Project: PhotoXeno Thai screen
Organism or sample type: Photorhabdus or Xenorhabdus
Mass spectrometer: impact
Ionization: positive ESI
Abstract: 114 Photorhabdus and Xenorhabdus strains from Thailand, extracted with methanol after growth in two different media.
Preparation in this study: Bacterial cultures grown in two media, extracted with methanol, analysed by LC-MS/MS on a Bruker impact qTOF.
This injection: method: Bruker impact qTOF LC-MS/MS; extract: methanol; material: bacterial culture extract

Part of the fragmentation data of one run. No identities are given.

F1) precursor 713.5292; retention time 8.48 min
100.111=0.458
102.066=0.614
117.090=0.184
124.080=0.514
133.086=1.000
144.076=0.217
146.093=0.255
166.090=0.223
168.107=0.163
177.112=0.403
212.238=0.282
221.137=0.156
227.177=0.131
230.248=0.277
242.246=0.119
354.275=0.605
355.277=0.153
481.375=0.201

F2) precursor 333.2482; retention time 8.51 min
114.090=0.383
142.086=0.259
150.129=0.314
164.126=0.061
185.165=0.160
196.133=0.271
213.159=0.208
220.168=0.896
227.176=0.045
276.710=0.348
277.212=0.135
326.244=1.000
327.247=0.210

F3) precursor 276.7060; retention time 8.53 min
191.086=0.092
192.093=0.343
203.085=0.201
204.094=0.058
205.101=0.158
220.089=1.000
235.112=0.166

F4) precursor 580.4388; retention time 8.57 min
99.080=0.064
102.067=0.806
115.074=0.062
117.090=0.136
124.080=0.627
131.070=0.055
133.085=1.000
134.089=0.061
144.076=0.176
146.093=0.302
155.098=0.123
166.090=0.102
168.108=0.074
177.112=0.344
188.103=0.093
190.120=0.052
210.116=0.055
221.138=0.064

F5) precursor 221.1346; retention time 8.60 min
105.069=0.101
106.067=0.124
107.050=0.092
115.056=0.127
116.055=0.092
121.027=0.210
131.073=0.109
137.070=0.086
140.976=0.092
145.002=0.115
146.062=0.104
149.023=0.822
154.998=0.095
189.070=0.112
191.086=1.000
192.090=0.435
194.067=0.142
203.086=0.127

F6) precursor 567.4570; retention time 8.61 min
99.079=0.065
100.112=0.189
102.066=0.661
117.090=0.117
124.080=0.679
133.085=1.000
144.076=0.137
146.093=0.458
155.099=0.280
156.101=0.089
166.090=0.154
168.107=0.184
177.112=0.517
188.103=0.091
190.120=0.107
199.125=0.123
221.138=0.193
368.291=0.172

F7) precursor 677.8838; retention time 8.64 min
99.080=0.089
102.066=0.473
117.090=0.154
124.080=0.517
133.085=1.000
144.076=0.164
146.093=0.331
155.099=0.176
166.090=0.154
168.107=0.153
177.113=0.393
188.103=0.111
190.121=0.090
199.124=0.143
210.116=0.073
221.138=0.210
265.164=0.083
370.233=0.106

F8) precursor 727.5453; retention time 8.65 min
100.111=0.909
102.066=0.444
124.080=0.356
133.085=0.607
144.076=0.184
146.093=0.261
156.101=0.150
166.090=0.109
177.112=0.375
213.197=0.133
224.165=0.246
241.191=0.146
358.216=0.133
368.291=1.000
369.295=0.232
372.232=0.117
495.390=0.292
496.396=0.123

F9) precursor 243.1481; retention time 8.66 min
95.084=1.000
96.087=0.106
97.100=0.083
98.060=0.042
109.100=0.193
110.103=0.056
120.081=0.054
123.116=0.070
128.144=0.046
224.237=0.303

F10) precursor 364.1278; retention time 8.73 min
97.074=0.045
100.111=0.304
101.115=0.091
114.093=0.058
128.107=0.085
129.103=0.083
130.065=1.000
146.063=0.045
156.102=0.055
170.062=0.047
182.028=0.046
195.061=0.083
210.023=0.045
217.144=0.045
235.071=0.057
281.097=0.061
296.069=0.050
359.315=0.049

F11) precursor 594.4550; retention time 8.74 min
99.079=0.113
100.111=0.094
102.067=0.800
113.060=0.081
117.090=0.155
124.080=0.591
129.101=0.211
131.069=0.082
133.085=1.000
144.076=0.240
146.093=0.319
155.098=0.131
166.090=0.133
168.106=0.099
177.112=0.377
221.139=0.076
224.165=0.082
243.182=0.117

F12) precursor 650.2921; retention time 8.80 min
102.066=0.704
116.070=0.440
120.080=0.559
124.080=0.659
133.085=1.000
144.077=0.215
146.094=0.320
155.099=0.172
159.092=0.591
177.112=0.379
202.086=0.172
285.124=0.480
302.150=0.369
317.150=0.307
321.160=0.522
349.155=0.462
388.165=0.176
535.234=0.188

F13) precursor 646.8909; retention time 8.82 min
99.080=0.114
102.066=0.539
117.090=0.150
124.080=0.584
131.070=0.087
133.085=1.000
144.076=0.151
146.093=0.331
155.099=0.226
166.090=0.123
168.107=0.173
177.112=0.468
188.103=0.107
190.120=0.093
199.125=0.119
210.116=0.088
221.138=0.199
302.150=0.090

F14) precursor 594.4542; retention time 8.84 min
102.067=0.763
111.072=0.070
117.090=0.136
124.080=0.683
131.070=0.065
133.085=1.000
134.088=0.054
144.076=0.164
146.093=0.371
155.099=0.157
166.090=0.099
168.107=0.094
177.112=0.390
188.103=0.101
190.120=0.048
210.116=0.045
221.139=0.043
232.128=0.050

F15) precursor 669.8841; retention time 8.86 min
102.067=0.094
124.080=0.113
129.102=0.245
133.085=0.185
172.133=0.129
177.112=0.098
182.117=0.090
200.128=0.202
239.139=0.255
257.150=0.130
328.223=0.415
329.183=0.103
356.218=1.000
357.221=0.175
469.302=0.577
470.305=0.146
570.329=0.193
570.831=0.124

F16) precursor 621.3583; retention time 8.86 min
102.066=0.699
124.080=0.646
129.102=0.192
133.085=1.000
144.076=0.167
146.093=0.444
155.098=0.333
168.107=0.196
177.112=0.533
199.125=0.181
200.128=0.255
221.138=0.195
232.129=0.161
239.140=0.219
328.223=0.308
356.218=0.705
469.301=0.372
521.802=0.155

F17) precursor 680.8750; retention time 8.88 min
102.066=0.342
124.080=0.384
129.102=0.426
133.085=0.652
172.133=0.274
177.112=0.380
200.128=0.395
239.139=0.301
253.155=0.453
271.165=0.303
328.224=0.425
342.238=0.292
356.218=0.988
370.234=0.951
469.303=0.504
483.317=0.514
581.320=0.407
680.877=1.000

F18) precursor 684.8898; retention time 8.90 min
102.067=0.241
124.080=0.243
129.102=0.243
133.085=0.449
177.112=0.240
200.128=0.239
253.155=0.450
271.165=0.271
328.223=0.195
342.239=0.297
356.218=0.547
370.234=1.000
371.236=0.209
469.302=0.188
483.316=0.524
680.878=0.482
681.378=0.296
681.878=0.229

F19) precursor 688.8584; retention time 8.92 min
102.067=0.405
117.090=0.182
124.080=0.300
133.085=0.824
146.093=0.205
155.099=0.169
177.112=0.479
199.125=0.133
221.140=0.161
253.155=0.374
271.166=0.236
302.150=0.135
342.240=0.250
370.234=0.672
371.237=0.167
483.318=0.312
484.321=0.137
688.863=1.000

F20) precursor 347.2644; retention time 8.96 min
95.083=0.120
100.111=1.000
128.108=0.184
129.102=0.507
155.071=0.135
157.138=0.157
196.159=0.118
220.088=0.181
224.166=0.150
227.176=0.373
228.180=0.123
234.184=0.302
290.726=0.365
291.226=0.213
334.218=0.120
340.261=0.574
341.262=0.213
345.152=0.120

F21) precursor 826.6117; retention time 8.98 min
100.111=0.719
133.085=0.081
199.181=0.084
210.149=0.158
213.159=0.066
224.165=0.203
227.175=0.154
256.264=0.052
340.259=0.622
341.262=0.128
354.275=1.000
355.278=0.188
467.359=0.392
468.361=0.121
481.375=0.226
482.379=0.063
594.458=0.202
595.462=0.075

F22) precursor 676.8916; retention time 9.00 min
99.079=0.228
102.066=0.344
117.090=0.216
124.080=0.445
133.085=1.000
144.076=0.217
146.094=0.274
155.098=0.171
157.123=0.151
166.090=0.222
168.106=0.146
177.112=0.460
199.125=0.149
221.139=0.180
256.264=0.171
328.222=0.215
356.218=0.532
469.302=0.326

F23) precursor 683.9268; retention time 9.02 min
99.079=0.159
102.066=0.359
117.090=0.175
124.080=0.395
133.085=1.000
144.077=0.189
146.093=0.222
155.099=0.179
157.122=0.133
166.090=0.140
168.107=0.166
177.113=0.506
188.103=0.157
199.125=0.092
210.116=0.086
221.138=0.165
243.150=0.079
265.166=0.084

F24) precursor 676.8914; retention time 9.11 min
102.066=0.537
117.091=0.187
124.080=0.439
129.102=0.173
133.085=1.000
144.077=0.160
146.094=0.401
155.099=0.242
166.091=0.137
168.107=0.171
177.112=0.536
221.138=0.188
253.155=0.229
342.239=0.185
356.219=0.269
370.234=0.441
469.301=0.141
483.317=0.192

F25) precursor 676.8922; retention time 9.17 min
129.102=0.213
133.086=0.089
186.149=0.114
214.144=0.205
253.155=0.267
271.165=0.149
329.182=0.111
342.239=0.396
343.242=0.081
370.234=1.000
371.237=0.203
460.222=0.081
483.318=0.522
484.321=0.136
570.329=0.166
570.830=0.099
667.890=0.069
676.898=0.073

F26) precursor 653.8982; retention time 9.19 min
102.066=0.335
117.090=0.324
124.080=0.450
131.070=0.082
133.085=1.000
144.077=0.142
146.093=0.276
155.099=0.164
166.090=0.118
168.107=0.134
175.133=0.086
177.112=0.407
188.104=0.109
199.125=0.119
210.116=0.124
221.138=0.157
342.203=0.098
650.853=0.083

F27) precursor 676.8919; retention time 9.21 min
124.080=0.071
129.101=0.070
133.086=0.137
143.118=0.103
182.117=0.096
200.128=0.091
253.155=0.586
254.157=0.084
271.165=0.361
329.182=0.105
342.239=0.311
370.234=1.000
371.237=0.198
483.318=0.536
484.321=0.139
577.336=0.125
577.839=0.080
676.897=0.088

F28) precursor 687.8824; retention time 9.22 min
102.067=0.444
117.090=0.224
124.080=0.442
133.085=1.000
143.118=0.154
146.093=0.280
155.098=0.238
168.107=0.151
177.112=0.493
221.138=0.156
253.155=0.534
271.165=0.299
342.238=0.204
370.234=0.718
384.249=0.150
483.317=0.281
588.328=0.164
687.885=0.498

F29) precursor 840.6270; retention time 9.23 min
100.111=0.460
133.085=0.071
199.180=0.063
224.165=0.206
227.175=0.118
354.275=1.000
355.278=0.199
481.375=0.353
482.378=0.106
608.474=0.098
609.476=0.041

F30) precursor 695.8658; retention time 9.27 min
99.079=0.191
102.066=0.429
117.091=0.201
124.080=0.442
133.085=1.000
144.076=0.184
146.093=0.358
155.098=0.181
157.122=0.172
166.090=0.159
168.107=0.165
177.112=0.487
188.103=0.110
199.126=0.128
210.116=0.089
221.138=0.240
232.129=0.104
695.869=0.335
